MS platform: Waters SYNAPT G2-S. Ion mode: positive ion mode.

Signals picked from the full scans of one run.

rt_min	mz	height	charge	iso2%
5.58	756.552	8.5e5	1	8
5.58	794.509	1.6e5	1	15
5.58	778.535	9.4e4	1	-
5.68	780.552	3.3e6	1	7
5.68	818.508	4.6e5	1	13
5.68	802.534	3.0e5	1	-
5.68	806.567	2.0e5	1	11
5.68	184.074	6.7e4	-	-
5.68	844.524	3.7e4	1	22
5.68	828.549	2.6e4	1	-
5.78	601.518	6.3e4	1	-
5.78	657.485	2.7e4	-	-
5.91	783.571	2.0e5	1	-
5.91	820.524	1.0e5	1	17
5.91	804.550	5.3e4	1	-
6.06	738.506	5.8e5	1	-
6.06	369.351	4.9e5	-	-
6.06	597.488	3.0e5	1	8
6.06	313.273	6.9e4	-	-
6.06	832.584	3.8e4	-	-
6.06	339.289	3.6e4	1	-
6.06	794.567	2.6e4	1	-
6.11	756.553	1.6e6	1	7
6.11	794.509	1.4e5	1	-
6.11	744.552	1.2e5	1	-
6.11	778.534	8.7e4	1	-
6.21	703.574	7.3e5	1	-
6.21	725.556	1.2e5	-	-
6.21	741.530	1.1e5	-	-
6.21	764.521	6.0e4	1	21
6.21	623.503	3.4e4	1	-
6.26	806.570	1.6e7	1	21
6.26	828.550	2.7e6	1	9
6.26	844.524	2.5e6	1	14
6.26	184.073	7.4e5	-	-
6.26	785.451	1.1e5	1	-
6.26	769.478	1.1e5	-	-
6.34	651.534	6.0e4	-	-
6.34	770.566	2.8e4	1	-
6.44	832.584	2.1e6	1	9
